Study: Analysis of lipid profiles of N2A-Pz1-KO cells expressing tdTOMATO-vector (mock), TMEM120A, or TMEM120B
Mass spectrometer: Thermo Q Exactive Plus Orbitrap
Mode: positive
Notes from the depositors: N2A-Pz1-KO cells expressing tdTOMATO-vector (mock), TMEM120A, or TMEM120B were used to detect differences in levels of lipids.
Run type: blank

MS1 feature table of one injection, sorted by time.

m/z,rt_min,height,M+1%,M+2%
338.2315,8.54,5.3e4,-,-
436.3989,8.54,5.1e4,-,-
398.3257,8.54,3.1e4,-,-
393.3757,8.56,4.6e4,-,-
615.9455,8.56,4.0e4,-,-
316.1255,8.56,3.9e4,-,-
436.8783,8.56,3.7e4,-,-
306.2713,8.56,3.3e4,-,-
315.1559,8.56,2.5e4,-,-
307.1885,8.56,2.5e4,-,-
371.1005,8.57,5.7e4,-,-
409.2362,8.57,5.3e4,-,-
368.2697,8.57,4.1e4,-,-
386.3257,8.57,2.7e4,-,-
331.1872,8.57,2.7e4,-,-
599.9401,8.58,4.3e4,-,-
334.2581,8.58,3.3e4,-,-
316.2476,8.59,5.1e4,-,-
475.9451,8.59,4.3e4,-,-
388.2682,8.59,3.8e4,-,-
324.2740,8.59,2.9e4,-,-
305.2316,8.59,2.5e4,-,-
591.8863,8.59,4.4e4,-,-
531.8881,8.59,3.3e4,-,-
329.2681,8.59,2.7e4,-,-
378.0120,8.59,1.9e4,-,-
323.2566,8.59,1.8e4,-,-
760.2996,8.60,5.3e4,-,-
556.8913,8.60,4.8e4,-,-
417.2459,8.60,4.7e4,-,-
307.0935,8.60,4.2e4,-,-
523.8996,8.60,2.9e4,-,-
350.1834,8.60,2.7e4,-,-
349.2942,8.60,2.2e4,-,-
337.3135,8.60,1.8e4,-,-
330.2633,8.61,4.6e4,-,-
350.3260,8.61,4.0e4,-,-
431.8910,8.61,3.8e4,-,-
315.1771,8.61,2.7e4,-,-
586.4516,8.61,1.9e4,-,-
435.0403,8.62,2.5e4,-,-
394.2428,8.62,2.4e4,-,-
358.2008,8.62,2.0e4,-,-
345.2279,8.63,4.5e4,-,-
319.2469,8.63,3.3e4,-,-
596.9434,8.63,3.0e4,-,-
310.2219,8.63,2.5e4,-,-
322.1857,8.63,2.5e4,-,-
311.1636,8.64,5.7e4,-,-
311.2575,8.64,3.1e4,-,-
776.5713,8.64,3.0e4,-,-
448.9172,8.64,2.8e4,-,-
370.9119,8.64,2.7e4,-,-
349.1406,8.64,2.3e4,-,-
383.2775,8.64,1.9e4,-,-
349.1349,8.64,1.9e4,-,-
810.5560,8.64,1.8e4,-,-
373.2192,8.64,1.4e4,-,-
515.4233,8.65,5.5e4,-,-
453.1646,8.65,3.0e4,-,-
406.3520,8.65,2.9e4,-,-
368.2788,8.65,2.7e4,-,-
302.3048,8.65,2.5e4,-,-
536.8860,8.65,2.5e4,-,-
336.2905,8.65,2.3e4,-,-
418.3516,8.65,1.7e4,-,-
516.4266,8.65,3.0e4,-,-
341.2293,8.65,2.8e4,-,-
583.9205,8.65,2.6e4,-,-
422.3638,8.65,2.5e4,-,-
777.3271,8.65,2.5e4,-,-
368.2576,8.65,1.8e4,-,-
382.2854,8.65,1.5e4,-,-
722.5036,8.66,4.5e4,52,-
353.2295,8.66,2.8e4,-,-
658.9957,8.66,2.0e4,-,-
327.1584,8.66,1.4e4,-,-
327.2498,8.67,4.7e4,-,-
592.9486,8.67,3.0e4,-,-
354.2483,8.67,1.9e4,-,-
305.2100,8.67,1.9e4,-,-
338.3048,8.67,1.6e4,-,-
335.2548,8.67,1.4e4,-,-
432.2646,8.68,3.1e4,-,-
351.2519,8.68,2.1e4,-,-
565.9467,8.68,2.1e4,-,-
402.2845,8.68,2.1e4,-,-
482.3682,8.68,1.8e4,-,-
302.2109,8.68,1.8e4,-,-
344.2428,8.68,1.7e4,-,-
398.2681,8.69,5.5e4,-,-
386.2893,8.69,2.4e4,-,-
369.1816,8.69,2.2e4,-,-
438.3574,8.69,2.2e4,-,-
350.2170,8.69,2.1e4,-,-
436.8787,8.69,2.0e4,-,-
335.2186,8.69,1.9e4,-,-
360.2741,8.69,1.9e4,-,-
432.2798,8.69,1.6e4,-,-
402.3573,8.70,3.9e4,-,-
542.4255,8.70,3.0e4,-,-
597.9107,8.70,2.4e4,-,-
372.2740,8.70,2.2e4,-,-
331.1685,8.70,2.0e4,-,-
344.9841,8.70,1.7e4,-,-
315.2524,8.70,1.7e4,-,-
376.3055,8.70,1.7e4,-,-
330.1695,8.70,1.6e4,-,-
330.3169,8.70,1.5e4,-,-
678.4776,8.71,5.0e4,-,-
412.2837,8.71,4.9e4,-,-
477.9426,8.71,2.9e4,-,-
342.2998,8.71,2.7e4,-,-
413.2874,8.71,2.5e4,-,-
337.9666,8.71,2.3e4,-,-
551.9310,8.71,2.1e4,-,-
325.2732,8.71,2.0e4,-,-
372.9123,8.71,1.4e4,-,-
634.4517,8.72,4.7e4,40,-
776.5719,8.72,2.9e4,-,-
314.2321,8.72,2.2e4,-,-
345.2630,8.72,2.1e4,-,-
428.3730,8.72,1.7e4,-,-
436.3053,8.72,1.6e4,-,-
404.2636,8.72,1.4e4,-,-
362.9565,8.72,2.3e4,-,-
464.3366,8.72,2.2e4,-,-
374.2533,8.72,1.7e4,-,-
401.3084,8.73,2.8e4,-,-
428.3365,8.73,1.9e4,-,-
307.2616,8.73,1.9e4,-,-
366.2999,8.73,1.7e4,-,-
317.0163,8.73,1.5e4,-,-
356.2463,8.73,1.5e4,-,-
323.2980,8.74,5.4e4,-,-
615.9462,8.74,1.9e4,-,-
689.5231,8.74,1.8e4,-,-
335.1644,8.74,1.5e4,-,-
498.3993,8.75,4.9e4,-,-
430.3158,8.75,3.0e4,-,-
438.3418,8.75,2.4e4,-,-
307.1873,8.75,1.8e4,-,-
319.2259,8.75,1.7e4,-,-
408.3101,8.75,1.6e4,-,-
501.3166,8.75,1.5e4,-,-
336.2908,8.75,1.5e4,-,-
301.2369,8.75,1.4e4,-,-
349.2004,8.75,1.4e4,-,-
309.2422,8.75,1.4e4,-,-
400.3588,8.76,3.3e4,-,-
420.3183,8.76,1.9e4,-,-
333.2630,8.76,1.5e4,-,-
615.8869,8.76,1.4e4,-,-
384.3101,8.77,2.3e4,-,-
378.3206,8.77,2.0e4,-,-
452.3210,8.77,1.5e4,-,-
319.2260,8.78,2.0e4,-,-
339.2137,8.78,1.7e4,-,-
428.1980,8.78,1.6e4,-,-
426.3937,8.78,1.6e4,-,-
732.5457,8.79,3.3e4,-,-
320.3155,8.79,1.9e4,-,-
454.3732,8.80,4.9e4,-,-
342.2635,8.80,4.8e4,-,-
355.1090,8.80,2.6e4,-,-
370.3309,8.81,3.8e4,-,-
412.3779,8.81,1.7e4,-,-
376.1285,8.81,1.5e4,-,-
590.4257,8.82,5.0e4,48,-
314.2596,8.82,1.9e4,-,-
896.4628,8.82,1.9e4,-,-
626.9697,8.82,1.7e4,-,-
440.3003,8.82,1.6e4,-,-
310.2736,8.82,1.4e4,-,-
426.3572,8.83,4.2e4,-,-
392.3518,8.83,2.8e4,-,-
420.3677,8.83,2.6e4,-,-
341.2874,8.83,2.3e4,-,-
315.1952,8.83,1.7e4,-,-
359.2059,8.83,1.6e4,-,-
516.4268,8.83,1.6e4,-,-
308.2943,8.83,1.6e4,-,-
364.3049,8.84,2.4e4,-,-
348.3469,8.84,1.9e4,-,-
355.2451,8.84,1.5e4,-,-
655.9980,8.85,1.5e4,-,-
652.0039,8.85,1.4e4,-,-
383.3342,8.85,1.4e4,-,-
340.1986,8.85,2.1e4,-,-
347.2188,8.85,1.8e4,-,-
416.1093,8.85,1.6e4,-,-
359.2441,8.86,2.3e4,-,-
442.2136,8.86,2.0e4,-,-
384.2740,8.86,1.4e4,-,-
342.1695,8.86,1.4e4,-,-
397.2190,8.87,3.0e4,-,-
440.3153,8.87,2.8e4,-,-
315.1774,8.87,2.1e4,-,-
688.5196,8.88,4.5e4,-,-
406.3675,8.88,2.1e4,-,-
